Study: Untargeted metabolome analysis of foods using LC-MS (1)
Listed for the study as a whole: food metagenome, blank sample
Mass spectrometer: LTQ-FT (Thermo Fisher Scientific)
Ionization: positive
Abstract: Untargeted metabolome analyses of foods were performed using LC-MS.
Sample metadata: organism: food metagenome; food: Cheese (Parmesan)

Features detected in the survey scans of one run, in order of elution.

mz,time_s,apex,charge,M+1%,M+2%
708.066,2523,5.9e6,-,-,-
849.278,2523,5.4e6,-,-,-
606.771,2523,4.9e6,-,-,-
606.628,2523,4.6e6,-,-,-
606.914,2523,4.5e6,-,-,-
707.398,2523,3.4e6,-,-,-
849.478,2523,3.3e6,-,-,-
848.680,2523,2.3e6,1,85,-
1061.101,2523,2.1e6,-,-,-
1060.845,2523,1.9e6,2,92,-
866.985,2523,1.7e6,-,-,-
606.485,2523,1.6e6,-,-,-
1061.603,2523,1.3e6,-,-,-
607.200,2523,1.3e6,-,-,-
866.816,2523,1.2e6,3,124,-
740.415,2523,1.2e6,-,-,-
740.248,2523,1.1e6,-,-,-
743.250,2528,1.4e7,-,-,-
743.081,2528,1.1e7,3,129,-
743.584,2528,9.0e6,-,-,-
891.701,2528,7.0e6,-,-,-
637.215,2528,6.9e6,-,-,-
849.077,2528,6.1e6,-,-,-
637.359,2528,5.7e6,-,-,-
891.900,2528,5.5e6,-,-,-
891.501,2528,5.4e6,-,-,-
637.072,2528,4.7e6,-,-,-
742.917,2528,4.4e6,1,49,-
848.877,2528,4.3e6,-,-,-
892.101,2528,3.9e6,-,-,-
637.502,2528,3.2e6,-,-,-
607.057,2528,2.6e6,-,-,-
764.758,2528,2.3e6,2,54,-
891.300,2528,2.0e6,-,-,-
892.299,2528,1.9e6,-,-,-
523.100,2528,1.9e6,-,-,-
637.644,2528,1.9e6,-,-,-
636.928,2528,1.9e6,-,-,-
523.500,2528,1.6e6,-,-,-
654.123,2528,1.6e6,-,-,-
765.094,2528,1.5e6,-,-,-
653.623,2528,1.1e6,-,-,-
764.590,2528,1.1e6,3,155,-
557.690,2528,1.1e6,-,-,-
523.299,2533,2.3e6,-,-,-
549.309,2533,9.9e5,-,-,-
627.338,2537,1.9e6,2,74,-
735.395,2542,1.9e6,-,-,-
593.333,2556,2.2e6,-,-,-
711.397,2561,1.4e7,-,-,-
711.196,2561,1.3e7,-,-,-
711.598,2561,1.0e7,-,-,-
710.997,2561,6.1e6,1,44,-
888.996,2561,6.1e6,-,-,-
888.746,2561,5.7e6,2,69,-
711.799,2561,5.4e6,-,-,-
592.999,2561,5.2e6,-,-,-
592.832,2561,4.8e6,3,77,-
783.269,2561,2.7e6,1,63,-
888.493,2561,2.7e6,-,-,-
592.664,2561,2.2e6,-,-,-
1184.993,2561,2.0e6,-,-,-
783.605,2566,1.0e7,-,-,-
783.939,2566,6.6e6,-,-,-
783.438,2566,6.3e6,3,144,-
671.947,2566,5.5e6,-,-,-
940.126,2566,4.8e6,-,-,-
671.805,2566,4.8e6,-,-,-
940.325,2566,4.6e6,-,-,-
671.662,2566,3.8e6,-,-,-
672.092,2566,3.1e6,-,-,-
940.525,2566,2.8e6,-,-,-
939.923,2566,2.7e6,-,-,-
672.235,2566,2.0e6,-,-,-
940.729,2566,1.6e6,-,-,-
671.518,2566,1.4e6,-,-,-
939.720,2566,1.2e6,-,-,-
588.080,2566,1.0e6,-,-,-
672.378,2566,9.8e5,-,-,-
839.956,2570,4.0e6,-,-,-
566.918,2570,1.4e6,-,-,-
566.517,2575,2.9e6,-,-,-
566.717,2575,2.4e6,-,-,-
566.316,2575,1.6e6,-,-,-
707.896,2575,1.2e6,2,43,-
511.807,2584,4.6e6,2,56,-
883.469,2589,1.4e6,-,-,-
610.754,2593,3.0e6,-,-,-
610.955,2593,2.5e6,-,-,-
611.155,2593,1.6e6,-,-,-
763.192,2593,1.5e6,-,-,-
664.875,2598,2.3e7,-,-,-
664.708,2598,2.0e7,3,87,-
797.651,2598,1.9e7,1,4,-
797.450,2598,1.6e7,1,11,-
797.851,2598,1.5e7,-,-,-
665.209,2598,1.2e7,-,-,-
664.542,2598,9.6e6,1,25,-
798.051,2598,9.3e6,-,-,-
996.811,2598,8.7e6,-,-,-
